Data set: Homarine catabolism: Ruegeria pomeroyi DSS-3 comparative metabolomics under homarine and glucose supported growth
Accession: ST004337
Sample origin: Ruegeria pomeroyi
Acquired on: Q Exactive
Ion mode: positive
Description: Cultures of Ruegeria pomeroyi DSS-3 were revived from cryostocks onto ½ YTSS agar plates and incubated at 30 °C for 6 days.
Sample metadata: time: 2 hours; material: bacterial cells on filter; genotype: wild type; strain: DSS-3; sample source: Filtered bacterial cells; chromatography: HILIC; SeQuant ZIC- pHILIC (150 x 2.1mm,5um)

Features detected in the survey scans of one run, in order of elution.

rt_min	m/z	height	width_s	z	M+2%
9.97	124.0394	6.2e4	13	-	-
9.97	256.1656	2.8e4	18	-	-
9.99	98.9846	1.6e5	9	-	-
9.99	256.0815	8.4e4	12	1	-
9.99	140.0107	6.7e4	9	-	-
9.99	240.1424	4.6e4	9	-	-
9.99	173.0210	4.1e4	9	-	-
9.99	193.1336	2.3e4	42	-	-
9.99	166.0499	2.1e4	8	-	-
10.00	385.1289	1.1e5	9	1	-
10.00	269.1109	7.0e4	11	-	-
10.00	279.1187	6.0e4	9	-	-
10.00	226.1073	4.3e4	9	-	-
10.00	182.0330	4.2e4	17	-	-
10.00	291.0926	3.2e4	5	-	-
10.00	367.0711	3.1e4	9	-	-
10.00	392.2875	3.0e4	40	-	-
10.00	203.1026	2.6e4	13	-	-
10.00	261.0968	2.3e4	9	-	-
10.00	275.1348	2.2e4	16	-	-
10.00	313.1757	1.8e4	26	-	-
10.00	285.0136	1.7e4	7	-	-
10.02	325.0351	7.1e4	8	-	-
10.02	332.1451	6.6e4	6	-	-
10.02	244.1181	6.1e4	12	-	-
10.02	250.9878	5.7e4	12	-	-
10.02	348.9803	4.1e4	6	-	-
10.02	149.0598	2.7e4	11	-	-
10.02	154.0863	2.1e4	31	-	-
10.02	158.0813	2.0e4	35	-	-
10.02	355.3682	1.9e4	9	-	-
10.02	226.7829	1.9e4	26	-	-
10.02	287.1238	1.6e4	8	-	-
10.04	98.0605	1.3e5	8	-	-
10.04	144.0656	1.3e5	8	-	-
10.04	117.1138	1.2e5	8	-	-
10.04	291.0215	1.1e5	8	-	-
10.04	153.0903	1.0e5	9	-	-
10.04	82.9455	7.1e4	10	-	-
10.04	82.0532	5.4e4	19	-	-
10.04	347.0169	4.3e4	5	-	-
10.04	242.2227	4.2e4	44	-	-
10.04	203.0527	2.9e4	9	-	-
10.04	284.1968	2.1e4	21	-	-
10.04	384.3583	2.1e4	35	-	-
10.04	156.1384	1.8e4	37	-	-
10.04	193.1588	1.8e4	62	-	-
10.04	344.0913	1.7e4	8	-	-
10.04	198.8622	1.6e4	8	-	-
10.05	60.0582	1.6e5	49	1	-
10.05	292.0356	6.3e4	14	-	-
10.05	204.0868	5.7e4	9	-	-
10.05	60.0672	3.2e4	7	-	-
10.05	138.9066	3.0e4	8	-	-
10.05	349.9943	2.9e4	9	-	-
10.05	172.0968	2.8e4	19	-	-
10.05	306.9955	2.5e4	8	-	-
10.05	354.1271	2.1e4	7	-	-
10.05	148.0345	1.9e4	20	-	-
10.05	121.9746	1.9e4	9	-	-
10.05	98.9192	1.7e4	9	-	-
10.05	140.9036	1.7e4	4	-	-
10.07	144.0784	1.2e5	9	-	-
10.07	206.1027	3.2e4	7	-	-
10.07	346.0547	2.9e4	11	-	-
10.07	294.0325	2.5e4	15	-	-
10.07	151.1311	2.3e4	55	-	-
10.07	154.0443	2.0e4	68	-	-
10.07	259.1476	1.8e4	60	-	-
10.07	165.1386	1.6e4	7	-	-
10.07	316.2846	1.6e4	23	-	-
10.08	122.0715	1.9e5	4	-	-
10.08	136.0870	1.7e5	7	-	-
10.08	89.0351	1.7e5	4	-	-
10.08	100.0510	1.7e5	4	-	-
10.08	76.0764	1.6e5	4	-	-
10.08	116.0709	1.5e5	10	-	-
10.08	145.0971	1.5e5	4	-	-
10.08	84.0562	1.5e5	4	-	-
10.08	99.0921	1.5e5	6	-	-
10.08	91.0507	1.5e5	4	-	-
10.08	181.0114	1.4e5	5	-	-
10.08	129.0660	1.4e5	4	-	-
10.08	103.0506	1.3e5	7	-	-
10.08	151.0976	1.2e5	4	-	-
10.08	125.0823	1.2e5	4	-	-
10.08	119.0822	1.2e5	5	-	-
10.08	132.0770	1.2e5	4	-	-
10.08	125.0711	1.1e5	4	-	-
10.08	130.0613	1.1e5	6	-	-
10.08	88.0511	1.1e5	5	-	-
10.08	138.0662	1.1e5	4	-	-
10.08	124.1003	9.7e4	5	-	-
10.08	111.0556	9.6e4	4	-	-
10.08	150.1027	9.4e4	3	-	-
10.08	123.1147	8.6e4	4	-	-
10.08	109.0764	8.2e4	5	-	-
10.08	127.0503	7.8e4	6	-	-
10.08	133.0609	7.6e4	4	-	-
10.08	173.0922	7.6e4	15	-	-
10.08	159.0765	7.5e4	9	-	-
10.08	115.0505	7.0e4	4	-	-
10.08	100.0398	6.7e4	11	-	-
10.08	161.0921	6.7e4	8	-	-
10.08	153.0771	6.6e4	7	-	-
10.08	147.0765	6.4e4	4	-	-
10.08	105.0671	6.2e4	4	-	-
10.08	174.0874	6.0e4	5	-	-
10.08	127.0616	5.7e4	6	-	-
10.08	168.0768	5.7e4	4	-	-
10.08	157.0972	5.6e4	6	-	-
10.08	155.0873	4.6e4	9	-	-
10.08	84.0450	4.6e4	5	-	-
10.08	139.0866	4.4e4	7	-	-
10.08	162.1126	4.2e4	9	-	-
10.08	114.0552	4.1e4	6	-	-
10.08	146.1176	3.6e4	15	-	-
10.08	92.0711	3.6e4	6	-	-
10.08	96.0561	3.6e4	11	-	-
10.08	72.0451	3.5e4	4	-	-
10.08	132.1020	3.4e4	12	-	-
10.08	173.1285	2.8e4	9	-	-
10.08	154.0601	2.5e4	4	-	-
10.08	198.1236	2.3e4	9	-	-
10.08	132.0657	2.3e4	9	-	-
10.08	120.0907	2.2e4	16	-	-
10.08	144.1018	2.2e4	17	-	-
10.08	184.0303	2.1e4	16	-	-
10.08	188.0921	2.0e4	9	-	-
10.08	152.0568	1.9e4	15	-	-
10.08	142.0864	1.9e4	30	-	-
10.08	155.1179	1.8e4	63	-	-
10.08	204.1235	1.8e4	5	-	-
10.08	104.1074	1.8e4	8	-	-
10.10	144.0786	8.6e4	4	-	-
10.10	122.0814	4.1e4	25	-	-
10.11	128.0569	9.4e4	10	-	-
10.11	226.1801	3.0e4	69	-	-
10.11	63.0642	2.8e4	63	-	-
10.11	266.0999	2.3e4	27	-	-
10.11	301.0892	2.0e4	11	-	-
10.13	250.0511	9.6e4	72	-	-
10.19	263.1238	1.6e5	12	1	-
10.19	238.1073	9.6e4	10	1	-
10.19	182.0480	2.6e4	41	-	-
10.19	134.0966	1.9e4	59	-	-
10.21	285.1057	1.8e4	10	-	-
10.22	203.0152	5.0e4	12	-	-
10.22	103.9561	1.7e4	55	-	-
10.24	322.1066	2.7e4	13	-	-
10.24	140.0373	2.6e4	13	-	-
10.24	60.0673	2.1e4	10	-	-
10.26	275.0736	3.9e4	10	-	-
10.26	124.0414	2.7e4	15	-	-
10.26	270.1184	2.1e4	8	-	-
10.27	242.0634	2.0e4	9	-	-
10.29	192.0867	1.6e5	11	-	-
10.29	261.1209	7.8e4	60	-	-
10.32	106.0866	1.6e5	43	-	-
10.32	235.0805	3.8e4	56	-	-
10.35	277.1394	5.6e4	11	-	-
10.37	159.1573	3.1e4	35	-	-
10.37	60.0672	2.3e4	10	-	-
10.38	60.0582	1.4e5	20	-	-
10.38	253.0295	2.0e4	13	-	-
10.40	810.1334	5.7e4	16	1	-
10.40	666.1320	2.6e4	11	-	-
10.40	348.0702	2.4e4	14	-	-
10.40	86.0970	1.8e4	19	-	-
10.40	332.0753	1.7e4	13	-	-
10.42	205.0683	3.8e4	14	-	-
10.42	189.9849	3.2e4	14	-	-
10.42	129.0409	2.6e4	14	-	-
10.42	385.0988	2.2e4	12	-	-
10.42	265.0853	1.8e4	15	-	-
10.42	180.0034	1.7e4	14	-	-
10.43	201.1962	3.6e4	41	-	-
10.43	123.1169	1.8e4	11	-	-
10.45	164.0294	1.5e5	14	-	-
10.45	171.0735	5.1e4	12	-	-
10.45	198.0429	3.7e4	12	-	-
10.45	147.0736	2.3e4	9	-	-
10.45	106.0517	2.2e4	14	-	-
10.47	152.0290	1.8e5	13	-	-
10.47	349.1178	5.3e4	14	-	-
10.47	215.0375	2.9e4	14	-	-
10.47	193.0949	2.9e4	61	-	-
10.47	60.0673	2.3e4	10	-	-
10.47	151.0866	1.7e4	46	-	-
10.48	316.1883	6.5e4	60	-	-
10.48	315.3006	2.1e4	63	-	-
10.50	233.0632	1.2e5	20	-	-
10.50	352.9090	2.1e4	52	-	-
10.51	128.0708	5.1e4	14	-	-
10.51	229.0585	3.4e4	10	-	-
10.51	192.1002	1.8e4	7	-	-
10.51	193.0555	1.7e4	10	-	-
10.53	174.0761	1.9e5	10	-	-
10.53	173.0922	8.4e4	13	-	-
10.53	236.0725	4.2e4	61	-	-
10.53	235.0666	3.7e4	11	-	-
10.53	291.1186	2.3e4	14	-	-
10.55	96.0813	2.3e4	59	-	-
10.55	269.0800	1.8e4	9	-	-
10.56	176.0918	3.2e4	44	-	-
10.56	339.2641	2.6e4	46	-	-
10.59	112.0621	3.7e4	20	-	-
10.59	84.0814	2.0e4	16	-	-
10.61	233.1128	4.1e4	15	-	-
10.61	189.0870	4.0e4	12	-	-
10.61	146.0812	3.6e4	12	-	-
10.61	382.8768	1.8e4	26	-	-
10.63	254.0884	1.3e5	10	1	-
10.64	130.0864	1.5e5	12	1	-
10.64	292.0442	2.7e4	13	-	-
10.64	212.0741	2.4e4	17	-	-
10.64	156.9907	2.2e4	11	-	-
10.64	105.0692	1.8e4	12	-	-
10.68	300.8849	2.4e4	26	-	-
10.68	185.1281	2.2e4	48	-	-
10.68	294.9725	2.1e4	28	-	-
10.71	396.9161	3.7e4	19	-	-
10.71	137.9839	2.5e4	54	-	-
10.73	60.0582	1.4e5	23	-	-
10.74	122.0065	2.6e4	25	-	-
10.74	474.8934	2.5e4	37	-	-
10.74	78.9563	2.4e4	59	-	-
10.74	294.8770	2.3e4	27	-	-
10.74	416.8469	2.3e4	29	-	-
10.74	155.1543	1.8e4	37	-	-
10.76	400.8875	5.8e4	61	-	-
10.76	218.9364	4.9e4	55	-	-
10.76	250.1778	3.1e4	47	-	-
10.76	300.9768	3.0e4	25	-	-
10.78	134.0813	9.0e4	12	-	-
10.78	62.9825	8.0e4	64	-	-
10.78	261.0582	4.8e4	15	-	-
10.78	263.0738	3.4e4	16	-	-
10.78	202.0336	3.0e4	12	-	-
10.78	399.8909	2.0e4	33	-	-
10.78	107.9672	1.7e4	49	-	-
10.79	144.9275	5.9e4	53	-	-
10.79	105.0427	5.7e4	63	-	-
10.79	478.8649	2.9e4	37	-	-
10.79	299.9428	1.8e4	27	-	-
10.81	278.9031	8.4e4	57	-	-
10.81	365.1054	6.9e4	52	-	-
10.81	259.1289	3.6e4	10	-	-
10.81	130.0631	3.4e4	7	-	-
10.81	278.9949	2.7e4	37	-	-
10.81	401.8871	2.0e4	16	-	-
10.81	84.9119	1.9e4	60	-	-
10.81	157.0286	1.8e4	41	-	-
10.82	356.8804	5.0e4	52	-	-
10.82	271.1401	3.1e4	10	-	-
10.82	256.2271	1.7e4	33	-	-
10.84	141.0509	4.7e4	66	-	-
10.84	180.0515	2.3e4	13	-	-
10.84	277.0963	1.9e4	47	-	-
10.84	360.3235	1.7e4	59	-	-
10.85	130.0632	2.8e4	5	-	-
10.85	174.0874	2.0e4	15	-	-
10.87	140.0213	2.0e4	28	-	-
10.89	356.0804	1.9e4	17	-	-
10.93	334.0985	3.6e4	12	-	-
10.93	161.0922	3.1e4	10	-	-
10.93	170.0449	3.0e4	13	-	-
10.93	144.0656	2.9e4	14	-	-
10.93	328.0907	2.4e4	12	-	-
10.93	205.0819	1.8e4	12	-	-
10.93	157.0973	1.7e4	5	-	-
10.95	312.1165	1.7e5	12	1	-
10.95	254.0011	6.9e4	12	-	-
10.95	226.0112	2.8e4	7	-	-
10.95	168.1211	1.6e4	20	-	-
10.97	188.0554	1.1e5	11	-	-
10.97	247.9932	4.3e4	10	-	-
10.97	142.0498	3.7e4	11	-	-
10.97	140.0374	3.0e4	47	-	-
10.97	91.0546	2.7e4	5	-	-
10.97	443.1068	2.1e4	10	-	-
10.98	160.0604	6.7e4	10	-	-
10.98	271.0924	3.1e4	9	-	-
10.98	441.0494	2.7e4	8	-	-
10.98	188.0294	2.6e4	9	-	-
10.98	419.0672	2.1e4	8	-	-
10.98	292.0777	1.8e4	8	-	-
11.00	269.9750	1.8e4	10	-	-
11.01	210.9979	2.7e4	7	-	-
11.01	311.1234	2.1e4	9	-	-
11.03	150.0267	3.9e4	76	-	-
11.03	136.9709	2.8e4	48	-	-
11.03	143.1544	2.2e4	32	-	-
11.04	138.0883	1.7e5	43	-	-
11.04	134.0189	4.6e4	7	-	-
11.06	164.1009	6.9e4	32	-	-
11.06	137.0377	4.4e4	10	-	-
11.06	138.9688	3.1e4	9	-	-
11.06	95.0496	2.7e4	10	-	-
11.08	213.0221	3.3e4	11	-	-
11.08	124.0437	3.1e4	6	-	-
11.08	98.0969	2.3e4	8	-	-
11.09	207.0142	1.0e5	13	-	-
11.09	116.0457	6.0e4	10	-	-
11.09	171.0511	4.5e4	7	-	-
11.09	152.1008	3.1e4	15	-	-
11.09	352.2593	3.1e4	8	-	-
11.09	123.9332	3.0e4	5	-	-
11.09	180.1210	2.9e4	30	-	-
11.12	134.1004	1.4e5	10	-	-
11.12	131.0816	9.5e4	12	-	-
11.12	315.1151	7.4e4	10	-	-
11.12	136.0216	3.6e4	23	-	-
11.12	82.0657	3.1e4	8	-	-
11.14	337.1093	1.5e5	10	-	-
11.14	359.0912	1.1e5	9	-	-
11.14	119.0687	6.3e4	27	-	-
11.14	147.0430	6.2e4	16	-	-
11.14	210.0723	6.1e4	12	-	-
11.14	107.0607	5.4e4	12	-	-
11.14	105.0442	4.9e4	14	-	-
11.15	85.0290	9.2e4	13	-	-
11.15	112.1124	6.9e4	7	-	-
11.15	170.0555	5.9e4	10	-	-
11.15	337.0974	5.7e4	10	-	-
11.15	226.7785	5.0e4	14	-	-
11.15	226.0501	3.6e4	12	-	-
11.17	131.0472	1.7e5	13	-	-
11.17	205.1295	1.4e5	11	-	-
11.17	94.0656	8.1e4	69	-	-
11.17	152.0473	7.8e4	23	-	-
11.17	543.0884	5.8e4	9	-	-
11.17	155.0426	5.6e4	11	-	-
11.17	247.0356	5.0e4	8	-	-
11.18	120.0657	1.2e5	16	-	-
11.18	112.0396	7.5e4	13	-	-
11.18	267.0764	5.6e4	12	-	-
11.18	193.0584	5.0e4	10	-	-
11.18	396.3947	4.0e4	31	-	-
11.20	161.1285	7.2e4	14	-	-
11.20	370.0522	6.7e4	13	-	-
11.20	125.0380	6.2e4	59	-	-
11.20	521.1067	6.1e4	8	-	-
11.20	331.0920	6.0e4	9	-	-
11.20	85.0515	3.8e4	19	-	-
11.21	180.0444	1.2e5	92	-	-
11.21	453.0147	1.1e5	14	-	-
11.21	251.0696	9.1e4	14	-	-
11.21	141.0470	7.0e4	19	-	-
11.21	358.1638	6.6e4	7	-	-
11.21	146.6140	5.7e4	13	-	-
11.21	102.0747	5.4e4	10	-	-
11.21	147.5409	5.0e4	7	-	-
11.21	102.0342	4.0e4	15	-	-
11.21	152.0510	3.8e4	14	-	-
11.21	118.1229	3.7e4	18	-	-
11.21	123.9348	3.6e4	10	-	-
11.23	397.0191	6.7e4	17	-	-
11.24	95.0189	4.3e4	16	-	-
11.24	212.0741	3.5e4	12	-	-
11.26	133.0608	9.4e4	15	-	-
11.26	426.0475	5.0e4	13	-	-
11.26	176.1394	4.7e4	91	-	-
11.26	764.0748	4.6e4	9	-	-
11.26	134.0812	3.0e4	9	-	-
11.26	66.0346	2.9e4	15	-	-
11.26	100.0397	2.9e4	14	-	-
11.28	97.0844	4.2e4	8	-	-
11.28	356.8803	3.9e4	7	-	-
11.28	182.0481	2.5e4	6	-	-
11.29	136.0618	7.9e4	24	-	-
11.31	686.0984	1.6e5	18	-	-
11.31	278.9031	3.9e4	11	-	-
11.31	724.0826	3.6e4	9	-	-
11.31	316.1882	3.5e4	10	-	-
11.31	110.0604	2.8e4	12	-	-
11.31	295.0958	2.5e4	7	-	-
11.31	742.0920	2.4e4	7	-	-
11.31	154.0442	2.4e4	6	-	-
11.31	157.0286	2.3e4	6	-	-
11.32	258.1100	1.5e5	14	-	-
11.32	244.0928	1.2e5	9	-	-
11.32	165.0675	5.4e4	52	-	-
11.32	85.0766	5.0e4	9	-	-
11.32	243.0475	3.3e4	7	-	-
11.32	152.1010	2.4e4	7	-	-
11.34	140.0818	1.6e5	4	-	-
11.34	117.0661	1.2e5	4	-	-
11.34	122.0715	1.2e5	4	-	-
11.34	112.0872	1.1e5	4	-	-
11.34	109.0763	1.1e5	6	-	-
11.34	113.0712	1.1e5	4	-	-
11.34	103.0870	1.1e5	7	-	-
11.34	124.0871	1.0e5	4	-	-
11.34	126.0663	9.8e4	4	-	-
11.34	110.0716	8.7e4	4	-	-
11.34	115.0869	8.7e4	7	-	-
11.34	127.0868	8.1e4	4	-	-
11.34	131.0816	7.7e4	5	-	-
11.34	114.0665	6.5e4	6	-	-
